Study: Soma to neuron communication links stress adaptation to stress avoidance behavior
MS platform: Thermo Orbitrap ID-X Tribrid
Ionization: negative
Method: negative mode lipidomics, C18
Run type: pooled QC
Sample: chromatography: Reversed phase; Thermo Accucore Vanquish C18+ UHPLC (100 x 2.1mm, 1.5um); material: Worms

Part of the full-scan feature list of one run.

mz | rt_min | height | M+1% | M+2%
966.7883 | 19.34 | 2.0e5 | 72 | -
473.2743 | 19.34 | 5.5e4 | - | -
728.6323 | 19.36 | 3.1e5 | - | -
992.8029 | 19.36 | 6.2e4 | 57 | -
783.6349 | 19.36 | 5.2e4 | - | -
383.1708 | 19.36 | 4.3e4 | - | -
755.6959 | 19.39 | 3.2e5 | - | -
1006.7830 | 19.39 | 2.1e5 | 76 | -
814.6923 | 19.39 | 1.3e5 | - | -
457.2440 | 19.39 | 7.8e4 | - | -
425.3268 | 19.39 | 4.8e4 | - | -
931.7595 | 19.41 | 1.1e5 | 71 | -
981.7713 | 19.41 | 1.1e5 | - | -
970.7772 | 19.41 | 6.5e4 | - | -
868.6788 | 19.44 | 9.0e4 | - | -
299.2226 | 19.44 | 5.1e4 | - | -
371.2799 | 19.47 | 5.6e4 | - | -
283.2559 | 19.47 | 5.5e4 | - | -
297.1706 | 19.47 | 5.4e4 | - | -
978.7881 | 19.49 | 1.2e5 | 81 | -
952.7722 | 19.49 | 1.2e5 | 55 | -
1497.9799 | 19.49 | 7.8e4 | 79 | -
381.3370 | 19.49 | 7.0e4 | - | -
283.2726 | 19.49 | 5.1e4 | - | -
980.7670 | 19.52 | 1.7e5 | - | -
680.6555 | 19.52 | 1.0e5 | - | -
355.2123 | 19.52 | 4.8e4 | - | -
455.2282 | 19.52 | 4.8e4 | - | -
321.1916 | 19.52 | 4.7e4 | - | -
623.5728 | 19.52 | 4.5e4 | - | -
748.9879 | 19.52 | 4.5e4 | - | -
531.3172 | 19.52 | 4.3e4 | - | -
787.6771 | 19.54 | 2.8e5 | - | -
842.6633 | 19.54 | 1.6e5 | 73 | -
973.7697 | 19.54 | 8.9e4 | 53 | -
316.1482 | 19.54 | 4.4e4 | - | -
313.0784 | 19.57 | 3.6e5 | - | -
297.0470 | 19.57 | 1.1e5 | - | -
761.4934 | 19.57 | 1.1e5 | 98 | -
363.1657 | 19.57 | 7.2e4 | - | -
980.8033 | 19.59 | 1.9e5 | 69 | -
945.7745 | 19.59 | 1.1e5 | 70 | -
723.6140 | 19.62 | 1.6e5 | 43 | -
954.7881 | 19.62 | 1.3e5 | - | -
957.7740 | 19.62 | 8.1e4 | 57 | -
919.7595 | 19.62 | 5.2e4 | - | -
929.7433 | 19.62 | 5.0e4 | - | -
992.8034 | 19.64 | 1.7e5 | 75 | -
299.2015 | 19.64 | 7.3e4 | - | -
257.1756 | 19.64 | 5.5e4 | - | -
994.7828 | 19.67 | 3.9e5 | 67 | -
1022.8130 | 19.67 | 1.7e5 | 67 | -
987.7847 | 19.67 | 6.8e4 | 67 | -
856.6788 | 19.69 | 3.4e5 | 59 | -
968.7667 | 19.69 | 2.0e5 | 74 | -
774.5014 | 19.69 | 1.6e5 | 93 | -
346.2595 | 19.69 | 1.5e5 | - | -
583.5125 | 19.69 | 9.8e4 | - | -
961.7704 | 19.69 | 5.4e4 | - | -
967.7589 | 19.69 | 4.7e4 | - | -
905.7436 | 19.69 | 4.4e4 | - | -
798.7182 | 19.72 | 2.1e5 | - | -
277.1807 | 19.72 | 1.2e5 | - | -
1006.8189 | 19.72 | 4.6e4 | - | -
493.4985 | 19.74 | 1.8e5 | 38 | -
313.0783 | 19.77 | 3.2e5 | - | -
365.2670 | 19.77 | 2.2e5 | 30 | -
1020.7982 | 19.77 | 1.7e5 | 58 | -
933.7751 | 19.77 | 1.3e5 | 51 | -
297.0470 | 19.77 | 1.2e5 | - | -
1044.7993 | 19.77 | 1.2e5 | 63 | -
943.7593 | 19.77 | 8.6e4 | 96 | -
353.1965 | 19.77 | 5.9e4 | - | -
335.1710 | 19.77 | 5.1e4 | - | -
478.2373 | 19.77 | 4.4e4 | - | -
1074.7201 | 19.80 | 3.7e5 | 55 | -
754.6921 | 19.80 | 3.3e5 | 55 | -
1046.6882 | 19.80 | 2.7e5 | 49 | -
766.6922 | 19.80 | 1.8e5 | 44 | -
417.3218 | 19.80 | 1.5e5 | - | -
737.6295 | 19.80 | 1.0e5 | - | -
738.6327 | 19.80 | 9.8e4 | - | -
391.2883 | 19.80 | 8.6e4 | - | -
271.0822 | 19.80 | 7.4e4 | - | -
710.6304 | 19.80 | 7.1e4 | - | -
261.1342 | 19.80 | 6.8e4 | - | -
473.2175 | 19.80 | 6.5e4 | - | -
403.1606 | 19.80 | 5.0e4 | - | -
369.2643 | 19.80 | 4.9e4 | - | -
728.5593 | 19.80 | 4.7e4 | - | -
339.3265 | 19.80 | 4.7e4 | - | -
274.1012 | 19.80 | 4.5e4 | - | -
253.1808 | 19.80 | 4.4e4 | - | -
325.2747 | 19.80 | 4.3e4 | - | -
341.9656 | 19.82 | 1.0e5 | - | -
1032.7981 | 19.82 | 1.0e5 | - | -
975.7855 | 19.82 | 6.9e4 | 59 | -
505.2287 | 19.82 | 5.0e4 | - | -
347.2072 | 19.82 | 4.5e4 | - | -
369.2827 | 19.85 | 1.2e5 | - | -
870.6944 | 19.85 | 1.1e5 | 65 | -
919.7599 | 19.85 | 6.3e4 | - | -
956.7651 | 19.85 | 4.9e4 | - | -
980.8036 | 19.87 | 1.4e5 | 76 | -
325.3110 | 19.90 | 5.5e4 | - | -
959.7904 | 19.92 | 1.3e5 | 82 | -
1006.8188 | 19.92 | 1.1e5 | - | -
931.7595 | 19.92 | 6.4e4 | 83 | -
299.2590 | 19.92 | 5.8e4 | - | -
996.7983 | 19.95 | 2.9e5 | 81 | 34
798.7184 | 19.95 | 2.7e5 | 53 | -
313.0783 | 19.95 | 2.6e5 | - | -
1017.8071 | 19.95 | 8.1e4 | - | -
283.2539 | 19.95 | 6.6e4 | - | -
314.0775 | 19.95 | 6.0e4 | - | -
972.6921 | 19.97 | 1.4e5 | - | -
782.7235 | 19.97 | 1.4e5 | 42 | -
983.8223 | 19.97 | 8.3e4 | - | -
978.7865 | 19.97 | 7.9e4 | - | -
971.7887 | 19.97 | 7.3e4 | 54 | -
970.7813 | 19.97 | 6.4e4 | - | -
702.5964 | 19.97 | 4.8e4 | - | -
1034.8144 | 20.00 | 8.7e4 | - | -
888.5416 | 20.02 | 3.6e5 | - | -
1008.8347 | 20.02 | 1.7e5 | 50 | -
257.2397 | 20.02 | 8.1e4 | - | -
283.2557 | 20.02 | 6.8e4 | - | -
777.5910 | 20.02 | 4.3e4 | - | -
768.7079 | 20.05 | 2.3e5 | 48 | -
982.8183 | 20.05 | 1.3e5 | - | -
864.4852 | 20.05 | 1.2e5 | - | -
313.0783 | 20.07 | 3.2e5 | - | -
947.7908 | 20.07 | 1.5e5 | 72 | -
986.7076 | 20.07 | 1.3e5 | - | -
285.2711 | 20.07 | 1.3e5 | - | -
973.8059 | 20.07 | 1.0e5 | 68 | -
985.8040 | 20.07 | 4.6e4 | - | -
1022.8140 | 20.10 | 3.6e5 | 69 | 34
657.5311 | 20.10 | 5.9e4 | - | -
966.7875 | 20.10 | 5.7e4 | 67 | -
507.5143 | 20.15 | 3.9e5 | 33 | -
996.8340 | 20.15 | 3.8e5 | 58 | -
463.3278 | 20.15 | 1.1e5 | - | -
521.5299 | 20.15 | 8.6e4 | 46 | -
283.2543 | 20.15 | 6.2e4 | - | -
751.6447 | 20.15 | 5.4e4 | - | -
992.8035 | 20.18 | 3.8e5 | 59 | -
968.8033 | 20.18 | 9.8e4 | 51 | -
961.8057 | 20.18 | 8.7e4 | 60 | -
971.7893 | 20.18 | 6.0e4 | - | -
283.2732 | 20.18 | 5.0e4 | - | -
633.6549 | 20.18 | 4.5e4 | - | -
946.7786 | 20.18 | 4.4e4 | - | -
391.3144 | 20.20 | 6.5e4 | - | -
463.3452 | 20.20 | 4.7e4 | - | -
255.2240 | 20.20 | 4.3e4 | - | -
1010.8137 | 20.23 | 3.7e5 | 65 | 19
1018.8194 | 20.23 | 1.3e5 | 96 | -
311.2954 | 20.23 | 1.1e5 | - | -
962.7082 | 20.23 | 5.7e4 | - | -
974.7072 | 20.23 | 5.7e4 | 92 | -
341.2693 | 20.23 | 4.7e4 | - | -
854.4562 | 20.25 | 3.7e5 | - | -
1102.7515 | 20.25 | 3.6e5 | - | -
980.8033 | 20.25 | 2.9e5 | 60 | -
1074.7201 | 20.25 | 2.5e5 | - | -
864.4849 | 20.25 | 1.7e5 | - | -
290.9687 | 20.25 | 1.6e5 | - | -
389.2912 | 20.25 | 1.4e5 | - | -
537.3465 | 20.25 | 1.3e5 | - | -
263.9496 | 20.25 | 1.2e5 | - | -
701.5937 | 20.25 | 1.2e5 | - | -
385.3140 | 20.25 | 9.4e4 | - | -
311.2590 | 20.25 | 8.1e4 | - | -
988.7231 | 20.25 | 7.9e4 | - | -
893.7220 | 20.25 | 7.7e4 | - | -
515.2859 | 20.25 | 7.2e4 | - | -
309.1705 | 20.25 | 7.1e4 | - | -
468.2812 | 20.25 | 7.0e4 | - | -
265.0480 | 20.25 | 7.0e4 | - | -
288.2924 | 20.25 | 5.9e4 | - | -
270.2154 | 20.25 | 4.9e4 | - | -
527.3224 | 20.25 | 4.7e4 | - | -
418.3252 | 20.25 | 4.5e4 | - | -
585.5280 | 20.25 | 4.5e4 | - | -
441.2491 | 20.25 | 4.4e4 | - | -
775.6120 | 20.28 | 1.7e5 | 72 | 23
1036.8295 | 20.28 | 8.8e4 | 57 | -
969.7750 | 20.28 | 8.7e4 | - | -
357.2278 | 20.28 | 5.9e4 | - | -
289.1655 | 20.28 | 5.0e4 | - | -
315.0753 | 20.28 | 4.9e4 | - | -
1006.8190 | 20.30 | 9.7e4 | 73 | -
1020.8338 | 20.30 | 8.2e4 | - | -
905.7437 | 20.30 | 6.5e4 | - | -
258.0230 | 20.30 | 5.4e4 | - | -
399.3296 | 20.30 | 4.8e4 | - | -
907.7380 | 20.33 | 8.5e4 | 63 | -
314.0098 | 20.33 | 5.5e4 | - | -
982.8186 | 20.35 | 1.7e5 | 64 | -
